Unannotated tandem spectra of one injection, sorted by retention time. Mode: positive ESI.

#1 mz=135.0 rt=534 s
51.4 35%; 105.0 30%; 106.0 100%; 106.1 17%; 119.2 33%; 120.0 52%; 121.1 45%; 121.8 9%; 122.1 46%

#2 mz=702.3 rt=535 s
98.2 18%; 117.7 19%; 159.7 24%; 184.0 84%; 226.9 18%; 252.9 18%; 257.2 17%; 265.2 34%; 325.2 22%; 339.2 100%; 340.2 35%; 361.1 24%; 364.2 22%; 365.2 24%; 408.6 19%; 435.8 20%; 608.2 17%; 700.3 24%

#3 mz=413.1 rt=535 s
151.1 30%; 155.0 32%; 171.0 30%; 171.1 38%; 185.0 31%; 189.0 77%; 197.1 40%; 199.1 29%; 211.1 31%; 220.2 30%; 225.1 29%; 253.1 37%; 297.6 31%; 301.1 89%; 302.1 34%; 411.2 56%; 413.1 100%; 413.2 38%

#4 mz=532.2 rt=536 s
105.3 18%; 133.1 19%; 151.0 21%; 210.1 18%; 225.1 20%; 282.8 20%; 283.2 54%; 284.2 26%; 329.2 22%; 365.2 18%; 387.2 18%; 433.2 18%; 486.3 20%; 529.3 59%; 529.7 25%; 530.3 39%; 532.2 100%; 532.6 18%

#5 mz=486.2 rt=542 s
104.1 8%; 109.4 6%; 141.1 5%; 180.6 5%; 262.0 14%; 263.0 6%; 277.1 6%; 310.0 6%; 311.2 6%; 318.7 6%; 319.7 6%; 374.1 61%; 375.1 23%; 375.2 8%; 376.1 8%; 448.8 7%; 486.1 6%; 486.2 100%

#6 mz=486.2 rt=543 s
91.0 4%; 139.0 4%; 151.1 4%; 161.5 4%; 177.1 4%; 235.1 4%; 242.9 3%; 262.0 6%; 291.4 4%; 303.4 5%; 313.2 4%; 316.1 3%; 352.1 4%; 374.1 70%; 375.1 16%; 376.1 6%; 391.2 4%; 486.2 100%

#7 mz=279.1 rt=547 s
78.0 21%; 89.4 19%; 112.0 21%; 121.0 19%; 122.8 19%; 129.6 17%; 147.9 24%; 149.0 100%; 150.0 17%; 157.1 27%; 165.9 16%; 169.0 16%; 171.1 19%; 179.0 17%; 187.1 25%; 189.8 22%; 214.0 17%; 222.9 22%

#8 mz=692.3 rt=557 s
97.1 11%; 123.1 10%; 145.7 9%; 184.0 21%; 200.9 11%; 231.0 12%; 252.0 9%; 303.1 9%; 324.1 10%; 482.4 10%; 520.2 14%; 611.3 20%; 632.3 28%; 633.3 20%; 689.3 13%; 690.3 18%; 692.3 100%; 692.4 13%

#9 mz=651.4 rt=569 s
115.1 100%; 145.1 25%; 197.1 30%; 211.0 25%; 265.2 34%; 279.9 25%; 295.1 32%; 351.2 76%; 369.2 48%; 370.2 37%; 397.2 29%; 417.1 27%; 589.2 27%; 590.2 29%; 633.4 28%; 649.2 81%; 649.2 47%; 651.4 36%

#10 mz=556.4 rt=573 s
166.2 12%; 224.2 10%; 226.9 16%; 249.0 10%; 256.2 10%; 258.2 10%; 267.1 11%; 283.2 66%; 284.2 16%; 299.1 12%; 311.2 100%; 312.2 38%; 319.1 13%; 375.2 10%; 441.2 10%; 554.2 19%; 554.4 14%; 556.4 12%

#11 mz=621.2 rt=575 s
51.0 50%; 66.7 49%; 108.1 47%; 147.1 47%; 161.1 49%; 209.1 58%; 224.0 48%; 226.9 74%; 233.1 52%; 261.1 53%; 276.1 49%; 292.1 68%; 419.2 48%; 425.2 57%; 487.3 52%; 618.2 56%; 619.2 55%; 621.2 100%

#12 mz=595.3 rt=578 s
90.8 18%; 165.0 18%; 189.0 20%; 220.1 17%; 226.9 20%; 262.0 23%; 264.0 54%; 273.1 16%; 283.2 22%; 284.2 23%; 420.1 15%; 525.1 17%; 533.3 17%; 593.2 20%; 593.2 24%; 593.4 27%; 595.2 36%; 595.3 100%

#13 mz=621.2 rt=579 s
105.0 51%; 121.0 63%; 155.1 51%; 158.9 50%; 171.1 52%; 185.1 54%; 239.0 50%; 254.1 53%; 273.1 53%; 291.1 49%; 338.1 52%; 557.3 56%; 559.2 62%; 575.3 49%; 619.2 66%; 621.2 100%; 621.3 69%; 621.3 50%

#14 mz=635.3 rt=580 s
158.9 30%; 195.0 11%; 226.9 60%; 289.1 13%; 302.1 13%; 321.2 11%; 334.2 12%; 362.8 16%; 392.1 13%; 505.2 16%; 521.2 14%; 523.2 18%; 609.2 12%; 627.3 12%; 632.3 17%; 632.3 19%; 633.2 60%; 635.3 100%

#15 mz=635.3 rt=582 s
226.9 80%; 236.1 13%; 241.1 13%; 254.1 12%; 264.1 12%; 294.8 23%; 335.1 12%; 335.5 13%; 362.8 12%; 521.2 23%; 523.2 18%; 527.5 13%; 587.5 14%; 597.4 13%; 633.3 100%; 633.3 16%; 633.4 12%; 635.3 85%

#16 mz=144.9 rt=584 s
77.7 41%; 103.9 100%; 121.9 84%; 123.9 51%; 123.9 43%; 131.0 51%; 131.9 61%; 144.6 12%

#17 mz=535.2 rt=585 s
149.1 37%; 189.1 43%; 197.0 35%; 209.0 38%; 217.6 35%; 265.1 40%; 289.7 46%; 321.1 37%; 351.1 39%; 382.1 34%; 397.2 34%; 433.2 43%; 459.3 40%; 473.2 52%; 532.2 41%; 533.2 45%; 533.2 100%; 535.2 47%

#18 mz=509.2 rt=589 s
107.1 11%; 113.0 12%; 123.0 14%; 141.1 11%; 161.1 14%; 206.6 11%; 226.2 10%; 239.2 12%; 256.2 23%; 373.1 11%; 381.9 13%; 397.1 27%; 449.1 11%; 469.2 24%; 489.1 11%; 507.2 24%; 509.2 11%; 509.2 100%

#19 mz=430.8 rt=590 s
69.3 29%; 69.6 32%; 91.0 34%; 123.0 29%; 123.1 33%; 149.0 31%; 158.9 100%; 159.9 28%; 226.6 30%; 226.9 41%; 233.1 36%; 279.1 43%; 334.0 33%; 373.2 38%; 428.1 30%; 429.3 30%; 431.1 37%; 431.2 52%

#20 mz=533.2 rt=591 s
121.1 23%; 161.7 26%; 168.2 29%; 173.2 24%; 180.0 25%; 211.5 24%; 247.1 41%; 265.1 23%; 265.1 41%; 333.1 24%; 349.2 24%; 421.1 46%; 473.2 29%; 530.3 26%; 531.1 25%; 531.2 46%; 531.3 32%; 533.2 100%

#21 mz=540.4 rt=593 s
57.7 6%; 256.2 70%; 257.2 14%; 258.2 6%; 262.1 5%; 274.2 6%; 282.0 5%; 283.2 17%; 284.2 30%; 285.2 7%; 285.2 9%; 302.2 6%; 311.2 47%; 311.2 8%; 312.2 13%; 522.4 6%; 540.2 5%; 540.4 100%

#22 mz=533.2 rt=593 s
52.4 22%; 146.1 23%; 165.0 31%; 182.8 23%; 226.9 28%; 277.1 23%; 379.1 23%; 421.1 36%; 422.1 27%; 423.1 26%; 447.3 29%; 451.0 25%; 473.3 35%; 503.1 37%; 531.1 27%; 531.2 35%; 531.3 30%; 533.2 100%

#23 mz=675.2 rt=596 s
52.5 37%; 58.8 36%; 164.9 36%; 179.1 37%; 185.4 40%; 202.9 47%; 233.2 42%; 361.1 36%; 391.0 43%; 599.3 37%; 638.2 50%; 639.2 40%; 671.3 37%; 672.4 53%; 673.2 44%; 673.3 43%; 673.4 41%; 675.2 100%

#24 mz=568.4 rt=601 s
76.3 7%; 121.1 6%; 157.7 7%; 158.9 10%; 226.9 60%; 229.2 8%; 283.2 23%; 284.1 7%; 284.2 44%; 285.2 11%; 286.2 8%; 311.2 34%; 312.2 41%; 313.3 9%; 321.2 7%; 565.2 12%; 568.4 100%; 568.5 8%

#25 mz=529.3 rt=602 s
92.2 8%; 137.0 8%; 191.1 10%; 235.1 8%; 237.0 8%; 269.2 11%; 279.5 8%; 305.1 8%; 318.1 10%; 318.5 9%; 347.1 8%; 387.2 8%; 421.1 10%; 471.2 8%; 473.2 8%; 510.2 8%; 527.3 60%; 529.3 100%

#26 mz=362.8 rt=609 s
65.6 32%; 67.8 28%; 101.0 31%; 117.0 27%; 158.9 100%; 177.1 28%; 214.2 30%; 226.9 95%; 226.9 31%; 249.0 28%; 265.0 32%; 266.7 29%; 303.1 30%; 361.1 39%; 361.2 53%; 363.1 32%; 363.1 34%; 363.2 52%

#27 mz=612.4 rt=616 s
89.5 10%; 158.9 9%; 184.0 10%; 200.9 9%; 239.1 12%; 283.2 13%; 284.2 9%; 311.2 11%; 312.2 10%; 328.2 13%; 356.2 18%; 492.1 9%; 550.4 10%; 609.2 10%; 610.4 11%; 612.2 15%; 612.3 11%; 612.4 100%

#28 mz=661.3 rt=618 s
115.7 8%; 193.0 16%; 260.4 9%; 269.0 16%; 277.1 10%; 317.2 12%; 319.1 9%; 334.1 9%; 373.3 9%; 477.2 16%; 487.3 10%; 593.3 12%; 601.3 15%; 657.4 12%; 658.3 28%; 659.3 15%; 659.3 17%; 661.3 100%

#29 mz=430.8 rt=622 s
71.6 17%; 84.7 15%; 112.1 16%; 123.0 16%; 147.8 18%; 154.4 17%; 158.9 78%; 226.9 100%; 228.9 15%; 273.0 19%; 293.9 18%; 350.5 16%; 372.4 19%; 408.0 17%; 428.1 15%; 429.1 20%; 429.2 30%; 431.1 18%

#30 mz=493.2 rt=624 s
50.7 8%; 132.0 6%; 269.1 31%; 270.1 26%; 278.9 6%; 320.6 7%; 349.1 7%; 357.0 7%; 381.2 100%; 381.5 8%; 382.2 34%; 383.2 9%; 425.2 8%; 425.8 7%; 439.5 8%; 476.2 7%; 493.1 8%; 493.2 95%

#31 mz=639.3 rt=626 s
151.0 7%; 161.0 12%; 161.0 8%; 161.4 7%; 179.0 16%; 197.0 6%; 207.0 19%; 208.0 11%; 220.1 6%; 225.0 100%; 226.0 24%; 226.9 9%; 227.0 8%; 264.0 6%; 337.1 8%; 355.1 6%; 497.2 6%; 571.3 6%

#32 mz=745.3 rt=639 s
71.4 23%; 84.2 25%; 152.7 26%; 179.1 19%; 183.8 24%; 184.0 73%; 185.0 24%; 271.1 22%; 387.1 23%; 388.1 21%; 425.1 20%; 503.2 21%; 532.3 20%; 701.3 21%; 742.3 26%; 743.4 20%; 745.3 100%; 745.4 23%

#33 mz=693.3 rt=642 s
129.0 10%; 137.1 12%; 184.0 21%; 212.3 15%; 216.9 13%; 224.1 15%; 259.1 9%; 300.2 9%; 319.1 9%; 328.2 10%; 478.2 10%; 609.4 12%; 690.9 12%; 691.2 13%; 693.2 10%; 693.3 10%; 693.3 100%; 693.4 9%

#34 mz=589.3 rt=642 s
111.0 28%; 135.0 37%; 139.1 30%; 175.1 36%; 201.1 29%; 209.0 29%; 238.1 29%; 259.1 31%; 265.1 54%; 266.1 30%; 361.2 31%; 417.2 26%; 529.3 36%; 530.2 39%; 531.2 26%; 587.3 52%; 587.4 35%; 589.3 100%

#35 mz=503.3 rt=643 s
60.0 23%; 126.5 28%; 237.3 22%; 263.0 24%; 291.1 23%; 319.1 22%; 369.3 33%; 387.2 31%; 389.2 23%; 437.1 25%; 444.2 27%; 445.2 23%; 501.2 39%; 501.2 26%; 501.2 49%; 501.3 54%; 503.3 100%; 503.3 25%

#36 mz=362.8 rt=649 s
51.3 20%; 122.1 22%; 142.6 20%; 151.3 25%; 158.9 100%; 165.0 19%; 193.0 22%; 226.9 37%; 231.0 22%; 237.7 23%; 238.0 21%; 354.0 24%; 360.1 23%; 361.1 36%; 361.2 30%; 363.0 22%; 363.1 35%; 363.2 42%

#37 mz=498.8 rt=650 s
91.0 7%; 134.9 8%; 142.0 7%; 158.9 29%; 226.9 100%; 227.9 7%; 246.8 6%; 253.0 7%; 261.3 8%; 272.1 8%; 359.1 7%; 389.2 6%; 411.1 7%; 415.1 9%; 429.1 7%; 432.2 7%; 467.2 6%; 496.2 16%

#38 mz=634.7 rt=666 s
136.7 9%; 146.1 10%; 158.9 20%; 163.2 8%; 175.1 7%; 226.9 100%; 227.9 12%; 293.0 8%; 294.9 10%; 302.0 9%; 310.2 9%; 362.8 15%; 433.2 7%; 465.2 8%; 489.1 8%; 491.2 8%; 523.1 11%; 601.7 8%

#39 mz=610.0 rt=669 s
68.4 27%; 95.1 27%; 108.9 28%; 226.9 26%; 237.1 25%; 266.9 45%; 270.9 27%; 284.9 39%; 286.9 27%; 299.0 51%; 300.0 44%; 342.8 25%; 355.0 100%; 356.0 40%; 415.9 46%; 490.9 34%; 607.2 27%; 610.2 34%

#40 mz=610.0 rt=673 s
76.4 39%; 99.0 46%; 171.0 43%; 221.0 70%; 222.0 38%; 270.2 37%; 284.9 57%; 285.4 44%; 294.1 40%; 299.0 70%; 300.0 38%; 323.1 37%; 355.0 100%; 356.0 52%; 357.0 44%; 418.9 38%; 607.3 46%; 610.4 44%

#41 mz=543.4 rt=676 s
117.0 15%; 174.9 17%; 235.0 15%; 276.1 18%; 299.0 17%; 311.2 14%; 349.1 15%; 474.1 16%; 476.3 22%; 478.2 19%; 485.2 15%; 509.2 17%; 516.1 14%; 527.3 15%; 533.2 16%; 541.3 55%; 543.3 21%; 543.4 100%

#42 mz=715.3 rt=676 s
70.6 16%; 204.4 15%; 226.9 18%; 339.2 22%; 410.1 16%; 523.2 18%; 607.0 16%; 636.7 16%; 647.4 100%; 648.4 33%; 649.4 23%; 655.3 20%; 711.4 24%; 711.5 29%; 713.4 26%; 713.4 21%; 713.5 21%; 715.3 20%

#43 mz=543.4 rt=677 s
135.0 26%; 200.9 11%; 202.9 15%; 270.2 9%; 270.9 9%; 271.0 9%; 284.2 8%; 311.2 12%; 345.6 9%; 387.2 8%; 474.3 9%; 477.1 9%; 540.4 9%; 541.4 10%; 541.7 9%; 543.2 15%; 543.4 100%; 543.4 9%

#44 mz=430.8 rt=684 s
62.0 24%; 91.0 43%; 101.3 25%; 106.6 29%; 120.8 24%; 137.0 24%; 150.3 31%; 158.9 100%; 205.0 27%; 233.1 23%; 278.1 24%; 331.1 28%; 333.1 24%; 387.2 27%; 415.2 25%; 429.1 31%; 431.1 41%; 431.2 31%

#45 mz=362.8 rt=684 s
52.6 27%; 104.5 27%; 133.0 32%; 158.7 21%; 158.9 100%; 193.0 37%; 223.1 26%; 226.9 42%; 233.4 21%; 263.1 24%; 290.1 24%; 304.1 23%; 306.6 22%; 349.5 22%; 360.1 21%; 361.2 53%; 363.1 34%; 363.1 35%

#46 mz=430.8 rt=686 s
58.1 30%; 90.9 38%; 158.9 66%; 197.0 30%; 209.0 44%; 226.9 41%; 245.1 29%; 307.2 29%; 312.2 59%; 341.1 36%; 348.2 31%; 373.1 39%; 374.1 33%; 413.1 30%; 415.1 30%; 429.1 58%; 431.1 60%; 431.2 100%

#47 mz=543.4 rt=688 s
105.7 31%; 118.0 30%; 136.7 18%; 208.0 21%; 257.1 21%; 262.2 19%; 285.2 19%; 333.9 20%; 431.1 23%; 479.3 22%; 490.7 21%; 522.4 28%; 541.3 19%; 541.3 41%; 541.7 26%; 543.2 20%; 543.3 22%; 543.4 100%

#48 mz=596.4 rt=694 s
67.8 32%; 107.0 29%; 107.1 34%; 123.1 28%; 135.1 27%; 158.9 28%; 161.2 31%; 162.1 27%; 173.1 26%; 243.9 28%; 280.1 28%; 311.2 35%; 312.2 69%; 313.2 40%; 340.3 27%; 362.8 28%; 594.4 32%; 596.4 100%

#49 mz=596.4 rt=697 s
68.2 10%; 81.5 10%; 117.6 11%; 159.1 10%; 163.1 11%; 226.9 19%; 256.9 10%; 260.1 11%; 285.0 11%; 311.2 65%; 311.7 12%; 312.2 42%; 313.2 33%; 335.4 12%; 433.2 11%; 443.3 15%; 593.3 11%; 596.4 100%

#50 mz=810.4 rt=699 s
72.3 32%; 109.8 26%; 132.6 24%; 184.0 30%; 226.9 100%; 257.2 56%; 356.2 51%; 395.1 23%; 406.8 25%; 430.8 24%; 452.3 23%; 453.3 24%; 629.0 26%; 630.4 38%; 631.4 34%; 657.4 28%; 807.4 27%; 810.4 38%

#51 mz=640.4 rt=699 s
179.1 18%; 216.1 13%; 226.9 46%; 233.0 16%; 256.1 12%; 294.9 14%; 311.2 23%; 312.2 12%; 351.2 13%; 357.3 21%; 371.1 12%; 421.2 13%; 423.2 13%; 594.4 18%; 611.4 13%; 637.4 18%; 637.4 14%; 640.4 100%

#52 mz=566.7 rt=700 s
143.5 6%; 143.9 6%; 157.3 7%; 158.9 29%; 172.8 7%; 221.1 6%; 225.1 6%; 226.9 100%; 227.9 12%; 284.2 17%; 291.2 6%; 313.2 6%; 343.0 6%; 363.1 7%; 436.2 7%; 515.1 7%; 518.8 6%; 565.2 10%

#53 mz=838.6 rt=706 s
158.9 20%; 184.0 12%; 193.0 13%; 226.9 46%; 294.8 20%; 311.1 14%; 362.8 38%; 363.8 15%; 378.9 14%; 430.8 100%; 498.8 43%; 698.4 14%; 702.7 14%; 705.3 15%; 766.3 13%; 767.3 15%; 838.5 15%; 838.6 23%

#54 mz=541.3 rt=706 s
130.4 15%; 158.9 16%; 175.9 15%; 216.9 14%; 311.2 14%; 357.1 16%; 368.7 15%; 404.6 17%; 406.6 17%; 410.1 15%; 411.1 14%; 485.9 13%; 500.3 13%; 509.0 13%; 516.7 16%; 539.2 13%; 539.3 100%; 541.3 63%

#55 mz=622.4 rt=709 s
77.2 47%; 108.0 28%; 110.2 31%; 158.9 29%; 187.0 32%; 226.9 55%; 288.8 33%; 298.8 37%; 311.2 76%; 311.3 29%; 338.2 68%; 370.1 31%; 557.4 29%; 577.1 29%; 619.4 28%; 620.2 47%; 620.4 59%; 622.4 100%

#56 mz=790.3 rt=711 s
94.3 34%; 124.1 38%; 138.5 32%; 184.0 100%; 185.0 30%; 226.9 64%; 239.1 34%; 243.9 47%; 293.0 36%; 312.9 32%; 362.8 31%; 397.0 31%; 447.8 31%; 731.3 53%; 756.3 31%; 786.3 48%; 790.3 34%; 790.3 36%

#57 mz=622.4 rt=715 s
89.6 13%; 107.1 13%; 216.9 15%; 250.2 13%; 284.2 18%; 298.8 24%; 311.2 23%; 311.2 13%; 312.2 20%; 338.2 23%; 338.3 16%; 356.8 13%; 368.3 13%; 619.2 14%; 619.4 14%; 620.4 17%; 622.2 18%; 622.4 100%

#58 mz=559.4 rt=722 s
158.9 25%; 216.9 29%; 218.9 47%; 226.9 44%; 235.0 27%; 264.1 28%; 295.0 31%; 310.8 29%; 322.5 29%; 331.1 28%; 383.2 25%; 493.1 29%; 497.2 30%; 536.3 29%; 556.4 33%; 557.3 33%; 559.4 100%; 559.4 25%

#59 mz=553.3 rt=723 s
123.1 19%; 133.1 19%; 163.1 25%; 226.9 25%; 228.9 20%; 267.7 21%; 270.2 23%; 292.1 20%; 305.5 23%; 384.1 21%; 419.2 21%; 535.0 21%; 550.5 26%; 551.2 57%; 551.5 28%; 553.2 33%; 553.3 100%; 553.4 22%

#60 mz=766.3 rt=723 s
120.0 23%; 158.9 33%; 175.1 22%; 184.0 53%; 216.9 18%; 226.9 100%; 362.8 33%; 362.9 29%; 430.8 43%; 447.8 18%; 456.7 19%; 498.8 22%; 633.3 18%; 762.4 19%; 763.4 43%; 763.4 63%; 764.4 27%; 766.3 57%

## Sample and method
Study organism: Bryozoans and Tunicates
Mass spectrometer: maXis
Preparation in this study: Extracted with ethyl acetate and methanol; UPLC-MS/MS on a Bruker maXis qTOF.
Study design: Benthic interaction samples (mostly bryozoans and tunicates) were collected from ARMS plates in Moorea.
Extract: ethyl acetate and methanol
Setting: ARMS plates, Moorea, Pacific Ocean
Method: UPLC-MS/MS qTOF maXis
Title: Moorea Interactions 2014 UPLC-MS/MS qTOF Maxis
Keywords: Test complete submission
Repository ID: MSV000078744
